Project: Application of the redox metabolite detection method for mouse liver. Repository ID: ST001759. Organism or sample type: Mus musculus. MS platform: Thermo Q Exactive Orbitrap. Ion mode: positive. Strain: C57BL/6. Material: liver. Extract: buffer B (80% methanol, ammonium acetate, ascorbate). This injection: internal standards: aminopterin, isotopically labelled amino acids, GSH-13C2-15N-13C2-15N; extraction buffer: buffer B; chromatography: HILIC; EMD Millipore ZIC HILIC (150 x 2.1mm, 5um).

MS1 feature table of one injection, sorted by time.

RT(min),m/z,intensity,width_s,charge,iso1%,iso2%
9.04,155.118,5.8e4,235,-,-,-
9.04,715.126,5.6e4,10,-,-,-
9.04,177.113,3.9e4,10,-,-,-
9.06,258.223,1.1e5,12,-,-,-
9.06,163.098,8.4e4,13,-,-,-
9.06,253.180,7.2e4,34,-,-,-
9.06,125.107,6.1e4,40,-,-,-
9.06,122.071,4.7e4,13,-,-,-
9.06,150.027,4.0e4,7,-,-,-
9.09,876.108,1.8e5,15,-,-,-
9.09,97.029,1.5e5,15,-,-,-
9.09,898.087,7.7e4,10,-,-,-
9.09,518.092,6.5e4,13,-,-,-
9.09,161.092,6.5e4,19,-,-,-
9.09,710.568,6.2e4,16,-,-,-
9.09,144.138,5.8e4,94,-,-,-
9.09,101.060,5.0e4,57,-,-,-
9.11,127.019,2.0e5,19,-,-,-
9.11,252.997,1.1e5,108,-,-,-
9.11,130.069,7.8e4,18,-,-,-
9.14,229.118,1.6e5,18,-,-,-
9.14,190.119,1.3e5,21,-,-,-
9.14,313.143,1.3e5,473,-,-,-
9.14,400.029,8.4e4,27,-,-,-
9.14,526.431,6.1e4,63,-,-,-
9.14,163.978,5.0e4,13,-,-,-
9.14,85.028,5.0e4,15,-,-,-
9.16,525.044,1.3e5,24,-,-,-
9.16,246.022,1.1e5,24,-,-,-
9.16,148.025,6.9e4,31,-,-,-
9.16,247.092,6.3e4,13,-,-,-
9.16,314.136,6.2e4,19,-,-,-
9.16,150.000,4.3e4,9,-,-,-
9.19,126.015,1.6e5,16,-,-,-
9.19,273.018,1.5e5,27,-,-,-
9.19,111.092,1.3e5,21,-,-,-
9.19,214.091,1.2e5,37,-,-,-
9.19,367.150,1.0e5,13,-,-,-
9.19,268.104,8.9e4,31,-,-,-
9.19,772.149,7.9e4,7,-,-,-
9.19,520.084,6.2e4,9,-,-,-
9.19,664.462,6.0e4,58,-,-,-
9.19,380.337,5.4e4,51,-,-,-
9.19,444.332,5.2e4,59,-,-,-
9.19,421.322,5.2e4,33,-,-,-
9.19,112.039,4.8e4,18,-,-,-
9.19,113.071,4.7e4,9,-,-,-
9.19,230.140,4.7e4,56,-,-,-
9.19,85.052,4.7e4,7,-,-,-
9.19,570.456,4.6e4,15,-,-,-
9.19,140.082,4.5e4,42,-,-,-
9.19,111.055,4.3e4,51,-,-,-
9.21,217.129,8.4e4,16,-,-,-
9.21,286.113,7.9e4,9,-,-,-
9.21,182.190,5.9e4,28,-,-,-
9.21,327.253,5.9e4,13,-,-,-
9.21,374.063,5.2e4,55,-,-,-
9.24,102.055,2.1e5,22,-,-,-
9.24,428.036,2.0e5,13,-,-,-
9.24,914.146,1.6e5,12,-,-,-
9.24,795.057,1.3e5,25,-,-,-
9.24,538.163,8.6e4,33,-,-,-
9.24,250.188,6.1e4,13,-,-,-
9.24,191.074,6.1e4,10,-,-,-
9.24,179.064,5.8e4,9,-,-,-
9.24,358.980,5.3e4,18,-,-,-
9.24,422.338,5.1e4,12,-,-,-
9.24,294.073,4.5e4,9,-,-,-
9.24,145.170,4.5e4,51,-,-,-
9.24,278.269,4.3e4,9,-,-,-
9.24,159.138,3.2e4,27,-,-,-
9.26,789.130,1.8e5,10,1,44,-
9.26,420.015,1.4e5,13,-,-,-
9.26,345.078,1.4e5,15,-,-,-
9.26,147.028,1.4e5,18,-,-,-
9.26,524.057,1.4e5,13,-,-,-
9.26,130.010,1.2e5,19,-,-,-
9.26,544.103,1.2e5,9,-,-,-
9.26,147.088,9.1e4,10,-,-,-
9.26,177.123,8.4e4,19,-,-,-
9.26,128.082,8.2e4,18,-,-,-
9.26,139.018,8.0e4,12,-,-,-
9.26,419.087,7.8e4,10,-,-,-
9.26,416.373,7.6e4,60,-,-,-
9.26,545.030,7.1e4,12,-,-,-
9.26,435.052,6.3e4,7,-,-,-
9.26,310.038,5.4e4,9,-,-,-
9.26,169.122,4.5e4,47,-,-,-
9.26,141.091,4.2e4,61,-,-,-
9.26,82.014,4.0e4,12,-,-,-
9.26,225.196,3.6e4,10,-,-,-
9.29,936.127,9.1e4,6,-,-,-
9.29,372.066,6.6e4,10,-,-,-
9.29,588.447,4.2e4,24,-,-,-
9.29,332.005,4.0e4,28,-,-,-
9.29,297.058,3.9e4,20,-,-,-
9.29,252.159,3.9e4,12,-,-,-
9.29,220.182,3.4e4,20,-,-,-
9.31,811.112,2.0e5,10,1,30,-
9.31,225.054,7.4e4,13,-,-,-
9.31,174.992,4.8e4,61,-,-,-
9.34,172.060,1.7e5,15,-,-,-
9.34,212.053,1.6e5,10,-,-,-
9.34,191.040,1.2e5,9,-,-,-
9.34,316.055,9.6e4,9,-,-,-
9.34,667.124,8.3e4,13,-,-,-
9.34,235.129,7.7e4,15,-,-,-
9.34,496.339,6.5e4,11,-,-,-
9.34,226.050,6.3e4,13,-,-,-
9.34,267.097,6.0e4,15,-,-,-
9.34,244.165,5.1e4,27,-,-,-
9.34,156.138,4.5e4,112,-,-,-
9.34,138.091,3.0e4,38,-,-,-
9.36,272.171,1.3e5,18,-,-,-
9.36,437.345,5.3e4,123,-,-,-
9.36,708.079,5.0e4,6,-,-,-
9.36,782.567,3.8e4,17,-,-,-
9.36,177.113,3.6e4,32,-,-,-
9.39,155.043,1.3e5,13,-,-,-
9.39,307.026,3.6e4,9,-,-,-
9.39,214.180,3.3e4,29,-,-,-
9.41,477.070,1.2e5,12,-,-,-
9.41,87.055,4.4e4,9,-,-,-
9.41,172.141,2.4e4,14,-,-,-
9.44,326.108,1.4e5,17,-,-,-
9.44,310.056,1.3e5,18,-,-,-
9.44,290.087,9.5e4,15,-,-,-
9.44,348.089,6.8e4,15,-,-,-
9.44,345.127,6.3e4,17,-,-,-
9.44,471.052,5.9e4,11,-,-,-
9.44,784.151,4.3e4,8,-,-,-
9.44,172.097,4.1e4,12,-,-,-
9.44,208.191,3.8e4,42,-,-,-
9.44,168.033,3.8e4,6,-,-,-
9.44,168.123,3.2e4,20,-,-,-
9.44,556.441,3.0e4,11,-,-,-
9.44,98.071,2.4e4,21,-,-,-
9.46,464.373,1.5e5,121,-,-,-
9.46,175.108,9.9e4,15,-,-,-
9.46,222.113,7.1e4,35,-,-,-
9.46,270.064,6.5e4,18,-,-,-
9.46,232.154,5.7e4,20,-,-,-
9.46,246.181,5.6e4,12,-,-,-
9.46,134.081,4.9e4,18,-,-,-
9.46,472.339,4.5e4,42,-,-,-
9.46,312.167,4.4e4,24,-,-,-
9.46,157.170,4.3e4,42,-,-,-
9.49,617.139,9.1e4,12,-,-,-
9.49,519.179,9.0e4,14,-,-,-
9.49,74.098,7.1e4,24,-,-,-
9.49,639.122,6.3e4,11,-,-,-
9.49,307.944,6.1e4,14,-,-,-
9.49,204.134,5.7e4,15,-,-,-
9.49,323.145,5.4e4,12,-,-,-
9.49,294.227,5.2e4,118,-,-,-
9.49,408.050,4.9e4,14,-,-,-
9.49,131.082,4.0e4,20,-,-,-
9.49,143.082,3.9e4,98,-,-,-
9.49,287.221,3.4e4,30,-,-,-
9.49,149.060,3.3e4,6,-,-,-
9.51,653.122,2.0e5,14,1,27,-
9.51,76.022,1.9e5,14,-,-,-
9.51,288.119,1.6e5,15,-,-,-
9.51,162.022,1.3e5,14,-,-,-
9.51,595.159,1.2e5,12,-,-,-
9.51,386.068,8.8e4,11,-,-,-
9.51,291.064,7.7e4,11,-,-,-
9.51,219.097,6.3e4,14,-,-,-
9.51,77.022,6.2e4,15,-,-,-
9.51,380.112,6.0e4,9,-,-,-
9.51,276.119,5.2e4,12,-,-,-
9.51,409.046,5.1e4,15,-,-,-
9.51,76.020,5.1e4,15,-,-,-
9.51,329.193,4.6e4,9,-,-,-
9.51,364.048,3.9e4,11,-,-,-
9.51,280.162,3.5e4,30,-,-,-
9.51,181.044,3.5e4,9,-,-,-
9.51,173.092,3.5e4,15,-,-,-
9.51,99.055,3.5e4,18,-,-,-
9.51,115.075,3.3e4,17,-,-,-
9.51,177.106,3.2e4,6,-,-,-
9.54,681.120,1.2e5,15,1,31,-
9.54,308.115,1.1e5,12,-,-,-
9.54,245.059,8.8e4,14,-,-,-
9.54,330.052,7.9e4,12,-,-,-
9.54,308.234,7.4e4,11,-,-,-
9.54,387.063,7.0e4,15,-,-,-
9.54,384.115,6.8e4,9,-,-,-
9.54,308.061,6.4e4,11,-,-,-
9.54,198.089,6.0e4,12,-,-,-
9.54,368.029,5.5e4,17,-,-,-
9.54,332.038,5.4e4,14,-,-,-
9.54,368.019,5.0e4,17,-,-,-
9.54,475.127,4.2e4,11,-,-,-
9.54,280.105,3.8e4,39,-,-,-
9.54,128.071,3.4e4,52,-,-,-
9.56,87.044,1.3e5,18,-,-,-
9.56,175.071,5.7e4,11,-,-,-
9.56,697.086,5.2e4,15,-,-,-
9.56,366.144,4.9e4,8,-,-,-
